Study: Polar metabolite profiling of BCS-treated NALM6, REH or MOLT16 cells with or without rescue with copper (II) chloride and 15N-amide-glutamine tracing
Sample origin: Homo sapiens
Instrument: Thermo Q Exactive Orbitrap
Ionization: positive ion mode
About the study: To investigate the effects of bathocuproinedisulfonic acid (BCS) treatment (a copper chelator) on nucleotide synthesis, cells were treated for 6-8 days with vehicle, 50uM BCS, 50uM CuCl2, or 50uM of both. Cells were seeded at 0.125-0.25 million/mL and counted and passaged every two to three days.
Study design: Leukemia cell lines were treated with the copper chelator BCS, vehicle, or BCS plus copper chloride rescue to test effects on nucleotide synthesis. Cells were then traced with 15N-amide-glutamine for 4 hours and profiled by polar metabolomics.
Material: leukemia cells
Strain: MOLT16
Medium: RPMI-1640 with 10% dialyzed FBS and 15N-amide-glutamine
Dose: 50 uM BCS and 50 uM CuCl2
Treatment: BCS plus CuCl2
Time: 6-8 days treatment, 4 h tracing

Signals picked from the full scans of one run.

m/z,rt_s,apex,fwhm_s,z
405.208,535,1.9e5,15,-
213.048,535,1.8e5,29,-
461.358,535,1.2e5,18,-
454.119,535,1.0e5,25,-
390.059,537,3.8e5,18,-
286.053,537,1.8e5,12,-
164.084,537,1.6e5,12,-
417.113,537,1.3e5,12,-
721.503,537,1.3e5,12,-
722.506,537,9.5e4,6,-
444.379,538,1.2e5,27,-
345.075,538,8.6e4,13,-
323.093,540,6.5e5,13,-
380.081,540,6.5e5,18,1
361.086,540,2.4e5,34,-
100.063,540,1.9e5,15,-
282.081,540,1.7e5,47,-
200.184,540,1.3e5,28,-
389.019,540,1.1e5,12,-
273.071,540,1.0e5,16,-
123.100,540,9.7e4,15,-
223.092,541,4.8e5,15,-
419.081,541,4.1e5,15,-
275.075,541,4.1e5,43,-
248.035,541,3.8e5,10,-
228.111,541,3.2e5,9,-
384.092,541,2.6e5,10,-
315.068,541,2.1e5,19,-
383.011,541,1.8e5,13,-
237.108,541,1.6e5,10,-
72.081,541,1.6e5,12,-
339.107,541,1.5e5,6,-
119.045,541,1.5e5,13,-
362.107,541,1.4e5,12,-
167.093,541,1.3e5,7,-
334.123,541,1.3e5,13,-
396.112,541,1.1e5,15,-
205.082,541,1.1e5,18,-
421.334,541,1.1e5,27,-
332.077,541,9.4e4,10,-
165.051,541,9.1e4,18,-
259.092,541,9.0e4,10,-
189.051,541,9.0e4,9,-
164.067,543,3.3e5,28,-
343.075,543,1.1e5,13,-
401.079,543,8.8e4,7,-
226.051,544,1.3e5,6,-
237.164,544,8.1e4,13,-
136.062,546,5.2e5,19,-
332.561,546,3.7e5,6,-
139.123,546,2.0e5,119,-
181.097,546,1.3e5,13,-
542.069,546,1.2e5,9,-
128.107,546,1.0e5,15,-
75.055,546,8.3e4,10,-
686.093,547,6.6e5,12,-
73.790,547,4.1e5,12,-
192.038,547,2.4e5,9,-
180.113,547,2.2e5,46,-
243.097,547,1.4e5,9,-
309.226,547,1.1e5,24,-
294.089,547,8.3e4,15,-
295.138,548,5.3e5,10,-
130.041,548,5.1e5,15,-
130.043,550,8.7e5,6,-
437.091,550,6.3e5,19,-
848.127,550,3.4e5,6,-
298.038,550,2.1e5,7,-
327.007,550,1.7e5,125,-
274.091,550,1.7e5,7,-
479.157,550,1.5e5,6,-
508.123,551,7.8e5,10,-
209.077,551,7.0e5,37,-
236.076,551,5.3e5,16,-
183.040,551,4.4e5,10,-
85.052,551,4.1e5,7,-
152.045,551,3.5e5,9,-
85.028,551,2.6e5,6,-
73.789,551,1.8e5,12,-
289.102,551,1.6e5,15,-
199.145,551,1.5e5,214,-
287.086,551,1.5e5,10,-
123.055,553,6.1e5,32,-
507.127,553,2.5e5,13,-
319.076,553,1.3e5,20,-
232.081,554,9.0e5,23,-
416.067,554,6.0e5,6,-
144.982,554,4.9e5,31,-
192.087,554,3.8e5,26,-
376.066,554,3.5e5,16,-
128.082,554,3.1e5,19,-
117.066,554,3.0e5,10,-
552.077,554,2.7e5,22,-
75.031,554,2.3e5,10,-
270.053,554,2.0e5,69,-
290.240,554,1.6e5,84,-
219.061,556,8.3e5,12,-
85.076,556,7.9e5,6,-
85.052,556,3.8e5,6,-
85.041,556,3.7e5,16,-
213.160,556,2.4e5,476,-
255.059,556,2.0e5,22,-
88.022,556,1.9e5,48,-
163.112,556,1.9e5,50,-
103.052,556,1.8e5,13,-
120.045,556,1.7e5,13,-
113.023,557,3.3e5,22,-
381.112,557,2.1e5,22,-
99.079,559,6.1e5,10,-
100.063,559,4.6e5,6,-
222.061,559,3.4e5,22,-
323.107,559,2.3e5,28,-
229.082,559,1.2e5,13,-
250.111,560,2.8e5,34,-
142.022,560,1.9e5,13,-
294.100,562,3.4e5,19,-
376.042,562,2.6e5,25,-
200.184,562,1.8e5,48,-
163.050,562,1.5e5,13,-
136.112,562,1.1e5,10,-
360.149,563,4.9e5,12,-
159.029,563,3.4e5,22,-
363.113,563,3.3e5,10,-
312.091,563,2.4e5,29,-
273.071,563,2.1e5,12,-
391.017,563,2.0e5,25,-
205.082,563,1.3e5,13,-
446.108,563,1.0e5,10,-
365.104,564,9.2e5,16,-
237.006,564,8.2e5,17,-
313.011,564,7.3e5,23,-
393.081,564,6.9e5,15,-
173.056,564,6.8e5,16,-
255.016,564,6.4e5,16,-
230.065,564,5.6e5,17,-
492.115,564,5.5e5,15,-
197.056,564,5.2e5,13,-
365.081,564,4.8e5,17,-
156.029,564,4.7e5,25,-
204.044,564,4.4e5,20,-
517.130,564,4.3e5,17,-
248.076,564,4.2e5,16,-
373.036,564,4.0e5,13,-
272.087,564,4.0e5,9,-
412.088,564,3.7e5,7,-
277.102,564,3.6e5,26,-
234.061,564,3.6e5,16,-
311.050,564,3.4e5,7,-
155.046,564,3.2e5,12,-
306.081,564,3.2e5,37,-
742.091,564,3.1e5,12,-
320.060,564,3.0e5,13,-
151.098,564,2.9e5,9,-
217.082,564,2.9e5,15,-
265.102,564,2.7e5,23,-
246.060,564,2.6e5,15,-
666.130,564,2.5e5,12,-
158.045,564,2.4e5,13,-
167.045,564,2.4e5,22,-
415.063,564,2.4e5,7,-
289.102,564,2.3e5,48,-
433.093,564,2.1e5,16,-
738.131,564,2.0e5,13,-
209.056,564,2.0e5,12,-
287.086,564,2.0e5,16,-
216.050,564,1.9e5,16,-
261.060,564,1.9e5,9,-
225.072,564,1.8e5,13,-
100.039,564,1.7e5,31,-
552.102,564,1.7e5,9,-
430.063,564,1.6e5,9,-
309.092,564,1.6e5,9,-
384.089,564,1.6e5,16,-
317.077,564,1.6e5,10,-
238.092,564,1.5e5,66,-
114.066,564,1.5e5,12,-
288.069,564,1.4e5,9,-
204.087,564,1.3e5,12,-
350.118,564,1.2e5,7,-
97.029,564,1.2e5,7,-
276.998,566,9.0e5,15,-
377.086,566,8.7e5,23,-
90.055,566,7.8e5,12,-
551.074,566,7.4e5,17,-
291.081,566,6.4e5,13,-
268.102,566,6.2e5,39,-
303.081,566,6.1e5,12,-
227.066,566,5.9e5,15,-
743.087,566,5.8e5,19,-
157.061,566,5.8e5,12,-
284.028,566,4.7e5,6,-
393.102,566,4.6e5,16,-
190.071,566,4.4e5,12,-
447.104,566,4.3e5,12,-
435.019,566,3.1e5,10,-
213.087,566,2.8e5,12,-
405.112,566,2.5e5,25,-
111.008,566,2.1e5,22,-
417.068,566,1.9e5,17,-
429.058,566,1.7e5,12,-
252.071,566,1.5e5,10,-
70.029,566,1.4e5,9,-
176.056,567,2.5e5,29,-
415.083,567,2.2e5,10,-
264.084,567,2.2e5,12,-
364.123,567,2.1e5,19,-
289.054,567,1.9e5,20,-
188.056,569,7.0e5,13,-
264.071,569,5.9e5,20,-
218.066,569,5.8e5,22,-
433.108,569,5.5e5,12,-
281.061,569,4.5e5,29,-
364.097,569,4.3e5,10,-
230.027,569,4.3e5,10,-
214.032,569,3.3e5,16,-
567.051,569,3.3e5,22,-
351.042,569,3.1e5,13,-
296.096,569,2.9e5,16,-
195.077,569,2.6e5,15,-
461.016,569,2.5e5,15,-
190.083,569,2.4e5,15,-
222.097,569,2.3e5,12,-
292.102,569,2.3e5,13,-
127.039,569,2.3e5,16,-
164.056,569,2.2e5,13,-
344.058,569,2.2e5,7,-
258.060,569,2.2e5,23,-
417.043,569,2.1e5,7,-
346.061,569,2.0e5,15,-
154.050,569,2.0e5,82,-
202.071,569,1.8e5,28,-
181.061,569,1.7e5,13,-
319.062,569,1.7e5,12,-
375.102,569,1.6e5,10,-
446.186,569,1.4e5,13,-
274.092,569,1.4e5,10,-
320.107,569,1.4e5,13,-
456.059,569,1.4e5,15,-
87.044,569,1.3e5,13,-
377.037,569,1.1e5,7,-
348.091,569,1.1e5,15,-
133.076,569,1.0e5,6,-
231.061,570,8.7e5,9,-
178.071,570,8.5e5,10,-
316.063,570,8.1e5,10,-
339.102,570,7.3e5,13,-
185.056,570,7.2e5,12,-
160.061,570,7.0e5,10,-
118.079,570,6.9e5,66,-
290.097,570,6.5e5,12,-
213.048,570,5.5e5,10,-
172.061,570,5.1e5,15,-
537.043,570,4.8e5,16,-
301.052,570,4.8e5,7,-
221.077,570,4.4e5,16,-
345.041,570,4.3e5,7,-
340.086,570,4.1e5,13,-
361.084,570,3.4e5,9,-
214.071,570,2.9e5,19,-
249.071,570,2.8e5,9,-
352.086,570,2.8e5,15,-
302.097,570,2.6e5,23,-
693.131,570,2.3e5,26,-
363.051,570,2.1e5,9,-
398.015,570,2.1e5,15,-
298.052,570,2.1e5,7,-
142.050,570,2.0e5,22,-
196.082,570,1.9e5,37,-
387.102,570,1.9e5,13,-
259.092,570,1.9e5,15,-
233.026,570,1.9e5,7,-
261.071,570,1.8e5,15,-
305.048,570,1.8e5,10,-
308.097,570,1.7e5,15,-
323.079,570,1.6e5,16,-
408.093,570,1.6e5,12,-
124.040,570,1.5e5,28,-
415.097,570,1.4e5,10,-
430.091,570,1.2e5,29,-
391.097,572,8.5e5,19,1
252.107,572,6.8e5,12,-
155.043,572,5.9e5,20,-
232.092,572,4.0e5,15,-
324.091,572,3.1e5,16,-
157.080,572,3.1e5,51,-
148.085,572,2.7e5,10,-
466.099,572,2.6e5,9,-
285.069,572,2.2e5,17,-
581.052,572,1.6e5,7,-
332.077,572,1.4e5,6,-
290.240,572,1.4e5,15,-
219.995,572,1.2e5,7,-
369.052,573,4.6e5,15,-
507.114,573,3.8e5,9,-
221.003,573,2.8e5,10,-
148.049,573,2.1e5,13,-
130.089,573,9.9e4,9,-
80.050,573,9.8e4,12,-
181.097,575,4.1e5,23,-
85.028,575,3.9e5,29,-
170.044,575,2.0e5,20,-
298.038,575,1.8e5,15,-
130.058,575,1.8e5,9,-
371.040,575,1.7e5,10,-
131.034,576,8.7e5,15,-
184.080,576,8.2e5,18,-
338.118,576,5.9e5,10,-
368.089,576,3.6e5,7,-
317.081,576,3.0e5,9,-
107.066,576,2.6e5,7,-
139.050,576,2.4e5,28,-
89.055,576,2.3e5,15,-
192.025,576,2.3e5,7,-
126.055,576,2.2e5,34,-
566.104,576,2.2e5,12,-
327.007,576,2.0e5,19,-
153.071,576,2.0e5,10,-
173.202,576,1.9e5,62,-
421.334,576,1.9e5,19,-
460.203,576,1.8e5,23,-
132.057,576,1.6e5,12,-
219.098,576,1.1e5,15,-
390.072,576,1.1e5,9,-
198.052,578,3.2e5,12,-
295.112,578,2.6e5,25,-
384.113,578,1.4e5,9,-
552.122,578,1.3e5,6,-
227.183,578,8.7e4,16,-
110.057,579,7.0e5,15,-
238.045,579,6.9e5,12,-
222.029,579,4.4e5,13,-
399.128,579,4.2e5,9,-
98.984,579,3.6e5,16,-
96.044,579,3.4e5,22,-
516.153,579,3.3e5,16,-
389.120,579,2.9e5,12,-
538.136,579,2.5e5,13,-
421.108,579,2.5e5,25,-
156.042,579,2.1e5,16,-
288.195,579,1.3e5,18,-
198.186,579,1.3e5,22,-
243.006,579,1.1e5,6,-
71.073,579,1.1e5,9,-
86.096,580,2.2e5,23,-
604.061,580,2.2e5,10,-
349.032,580,1.6e5,6,-
113.964,580,1.0e5,16,-
276.195,580,8.8e4,13,-
99.079,582,4.7e5,7,-
154.990,582,3.4e5,38,-
179.064,582,2.9e5,85,-
237.108,582,2.1e5,31,-
124.081,582,2.1e5,9,-
174.076,582,1.5e5,31,-
263.049,582,1.4e5,16,-
212.165,582,1.4e5,70,-
284.032,582,1.3e5,12,-
79.043,582,1.2e5,10,-
298.095,582,1.1e5,13,-
128.071,582,9.4e4,7,-
184.085,583,5.0e5,19,-
124.082,583,4.0e5,7,-
184.060,583,3.0e5,22,-
446.067,583,2.0e5,16,-
184.048,583,1.9e5,12,-
247.139,583,1.9e5,15,-
340.026,583,1.8e5,19,-
264.047,583,1.7e5,15,-
102.091,583,1.4e5,41,-
128.107,583,1.4e5,25,-
250.105,583,1.3e5,32,-
380.166,583,9.8e4,21,-
240.108,583,9.7e4,15,-
118.050,583,8.6e4,9,-
142.061,585,1.6e5,69,-
100.039,585,1.4e5,24,-
217.082,585,1.1e5,21,-
186.053,585,8.5e4,10,-
390.063,586,1.6e5,10,-
220.081,588,8.6e5,15,-
350.070,588,7.6e5,16,1
710.114,588,4.8e5,12,-
345.104,588,3.0e5,10,-
146.165,588,2.3e5,18,-
584.144,588,2.3e5,19,-
354.102,588,2.3e5,16,-
280.102,588,1.3e5,32,-
159.077,588,1.3e5,9,-
188.093,588,1.2e5,24,-
420.318,589,1.6e5,306,-
199.145,589,1.5e5,68,-
204.087,589,1.4e5,12,-
74.024,591,5.2e5,12,-
570.128,591,3.3e5,10,-
494.094,591,2.0e5,13,-
837.139,591,2.0e5,9,-
228.990,591,1.3e5,10,-
262.091,591,9.1e4,6,-
306.074,592,8.8e5,12,1
157.061,592,2.9e5,10,-
